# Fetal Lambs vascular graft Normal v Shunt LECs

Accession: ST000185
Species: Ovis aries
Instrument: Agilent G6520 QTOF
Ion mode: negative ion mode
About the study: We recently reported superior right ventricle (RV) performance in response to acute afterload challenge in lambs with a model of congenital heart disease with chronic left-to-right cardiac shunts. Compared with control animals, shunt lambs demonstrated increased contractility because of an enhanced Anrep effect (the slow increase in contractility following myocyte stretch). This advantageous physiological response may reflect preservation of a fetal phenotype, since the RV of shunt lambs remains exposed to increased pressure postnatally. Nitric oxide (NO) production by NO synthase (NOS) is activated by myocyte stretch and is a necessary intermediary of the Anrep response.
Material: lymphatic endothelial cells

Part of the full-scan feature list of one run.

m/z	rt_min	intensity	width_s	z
247.170	2.22	1.7e3	21	-
508.472	2.22	1.7e3	18	-
580.494	2.22	1.6e3	19	-
332.127	2.24	5.2e3	7	-
170.079	2.24	4.3e3	20	-
364.357	2.24	3.1e3	15	-
205.159	2.24	2.3e3	20	-
332.184	2.24	2.2e3	10	-
319.120	2.24	1.6e3	17	-
474.213	2.24	1.5e3	20	-
210.075	2.25	3.9e3	27	-
620.234	2.25	2.0e3	13	-
313.159	2.25	1.7e3	8	-
156.064	2.27	4.0e3	24	-
646.612	2.27	1.6e3	26	1
146.082	2.29	5.3e3	20	-
224.088	2.29	4.5e3	24	-
334.141	2.29	2.9e3	9	1
227.071	2.29	2.7e3	32	-
572.479	2.29	2.3e3	20	-
324.078	2.29	1.9e3	8	-
374.171	2.30	5.3e3	15	-
235.007	2.30	4.9e3	12	-
408.207	2.30	2.9e3	28	-
313.167	2.30	2.1e3	20	-
326.148	2.30	2.0e3	16	-
71.014	2.32	4.9e3	41	-
165.078	2.32	2.7e3	28	-
492.293	2.32	2.5e3	29	-
285.123	2.32	2.4e3	22	-
343.168	2.32	1.7e3	11	-
1040.037	2.32	1.5e3	28	-
131.035	2.34	2.5e3	34	-
344.151	2.34	1.5e3	18	-
653.584	2.35	1.9e3	9	1
201.118	2.35	1.5e3	8	-
478.280	2.37	4.7e3	27	1
299.151	2.37	2.4e3	19	-
271.105	2.37	2.1e3	13	-
423.238	2.37	1.8e3	16	-
235.011	2.39	4.2e3	9	-
271.109	2.39	1.9e3	9	-
249.018	2.40	4.6e3	10	-
263.038	2.40	2.5e3	24	-
241.087	2.40	2.1e3	19	-
422.224	2.42	2.9e3	29	-
410.851	2.42	2.1e3	18	-
244.966	2.44	3.7e3	111	-
304.985	2.44	1.9e3	11	-
252.902	2.44	1.6e3	107	-
211.133	2.49	2.9e3	11	-
311.161	2.50	5.7e3	16	-
482.326	2.50	3.9e3	9	1
246.078	2.50	3.0e3	17	-
410.854	2.50	2.1e3	70	-
242.967	2.52	5.2e3	168	-
361.015	2.54	1.8e3	10	-
233.155	2.55	5.3e3	9	1
196.874	2.55	1.7e3	14	-
299.157	2.55	1.5e3	7	-
115.075	2.57	2.2e3	15	-
361.010	2.57	1.8e3	15	-
125.032	2.59	2.7e3	28	-
194.877	2.59	2.6e3	56	-
192.880	2.59	2.1e3	44	-
182.964	2.59	1.9e3	54	-
220.922	2.59	1.7e3	25	-
111.020	2.60	5.5e3	19	-
187.009	2.60	3.4e3	20	-
302.989	2.60	2.9e3	24	-
319.230	2.60	2.5e3	15	-
280.237	2.60	1.8e3	37	-
295.228	2.60	1.8e3	25	-
1031.978	2.62	3.8e3	26	1
278.943	2.62	2.4e3	21	-
263.041	2.62	1.9e3	13	-
300.992	2.64	4.4e3	89	-
276.948	2.64	2.8e3	20	-
1016.988	2.64	2.2e3	17	-
399.182	2.64	2.1e3	8	1
196.875	2.64	1.6e3	58	-
994.031	2.64	1.5e3	37	-
265.159	2.65	5.2e3	11	-
397.180	2.65	4.1e3	12	-
291.198	2.65	3.3e3	26	1
216.925	2.65	2.9e3	17	-
201.113	2.65	2.7e3	25	-
408.861	2.65	2.0e3	77	-
129.091	2.65	1.9e3	72	-
137.039	2.67	4.2e3	8	-
305.217	2.67	3.6e3	19	-
218.923	2.67	2.9e3	18	-
277.198	2.67	2.1e3	17	-
293.185	2.67	1.6e3	9	-
867.005	2.67	1.6e3	35	-
235.181	2.69	4.3e3	6	-
855.977	2.69	2.9e3	15	-
882.997	2.69	2.4e3	15	-
804.583	2.69	2.3e3	7	-
870.594	2.69	2.2e3	3	-
849.624	2.69	2.0e3	11	-
182.966	2.69	2.0e3	12	-
868.593	2.69	1.8e3	5	-
847.621	2.69	1.7e3	7	-
297.242	2.69	1.7e3	12	-
616.471	2.69	1.6e3	4	-
792.557	2.70	5.2e3	9	1
875.649	2.70	2.4e3	5	1
737.533	2.70	2.0e3	8	-
849.635	2.70	1.8e3	14	-
423.241	2.70	1.5e3	12	-
611.403	2.72	5.7e3	6	1
790.539	2.72	5.6e3	7	1
776.556	2.72	5.6e3	8	1
788.526	2.72	5.5e3	8	-
761.576	2.72	3.8e3	4	-
554.346	2.72	3.8e3	5	-
637.419	2.72	3.1e3	6	1
832.648	2.72	3.1e3	9	-
639.435	2.72	2.7e3	5	1
480.301	2.72	2.3e3	3	-
653.445	2.72	2.2e3	6	-
580.362	2.72	2.1e3	5	-
582.367	2.72	2.0e3	4	-
978.977	2.72	1.9e3	107	-
720.498	2.72	1.8e3	8	-
556.327	2.72	1.6e3	6	-
409.226	2.72	1.5e3	9	-
625.416	2.74	5.1e3	5	1
726.542	2.74	3.4e3	8	-
651.434	2.74	2.9e3	5	-
740.530	2.74	1.6e3	6	1
744.550	2.75	2.5e3	9	1
742.538	2.77	3.5e3	8	1
736.528	2.77	2.7e3	8	-
716.527	2.77	1.9e3	7	-
700.530	2.79	4.1e3	9	1
380.174	2.79	2.2e3	6	-
241.085	2.79	1.8e3	15	-
738.515	2.79	1.8e3	7	-
728.553	2.79	1.5e3	9	-
239.076	2.80	4.6e3	21	-
318.114	2.80	3.5e3	12	-
394.192	2.80	2.7e3	23	-
285.125	2.82	2.9e3	11	-
839.486	2.84	5.3e3	7	1
815.485	2.84	2.4e3	7	1
281.107	2.84	1.8e3	16	-
341.108	2.84	1.6e3	5	-
358.161	2.84	1.6e3	42	-
659.513	2.84	1.5e3	8	-
227.073	2.85	1.8e3	12	-
769.503	2.87	3.1e3	8	1
492.342	2.87	1.7e3	9	-
335.225	2.89	4.1e3	5	-
473.273	2.89	3.9e3	5	-
395.241	2.89	2.4e3	9	-
193.029	2.89	2.0e3	20	-
321.210	2.90	5.8e3	8	-
381.232	2.90	3.4e3	8	-
425.258	2.90	1.9e3	8	-
759.516	2.90	1.7e3	9	-
492.346	2.90	1.6e3	7	-
152.045	2.90	1.5e3	18	-
337.206	2.92	5.3e3	6	-
132.092	2.92	5.1e3	45	-
478.292	2.92	4.8e3	16	-
524.278	2.92	4.5e3	14	1
436.281	2.92	4.0e3	15	-
745.503	2.92	3.3e3	10	-
528.304	2.92	2.2e3	15	1
425.252	2.92	2.1e3	11	-
411.243	2.92	2.0e3	8	-
351.218	2.92	2.0e3	7	-
388.191	2.92	1.7e3	34	-
441.248	2.92	1.7e3	8	-
377.235	2.92	1.7e3	4	-
344.148	2.92	1.6e3	17	-
323.187	2.94	5.0e3	5	-
353.201	2.94	5.0e3	8	-
462.299	2.94	4.8e3	14	-
761.534	2.94	3.4e3	6	1
397.224	2.94	3.2e3	9	-
526.289	2.94	2.9e3	13	1
452.279	2.94	1.8e3	18	-
367.213	2.95	3.5e3	8	-
363.220	2.95	2.3e3	8	-
302.989	2.97	2.0e3	16	-
425.360	2.97	1.5e3	12	-
495.335	2.99	5.9e3	9	1
479.300	2.99	4.8e3	10	-
393.372	2.99	2.4e3	10	1
473.214	2.99	1.8e3	17	-
250.145	3.00	5.5e3	7	-
217.009	3.00	4.9e3	15	-
370.128	3.00	2.3e3	48	-
235.012	3.02	3.6e3	17	-
371.137	3.02	2.9e3	23	-
277.035	3.02	2.1e3	5	-
410.856	3.02	1.8e3	8	-
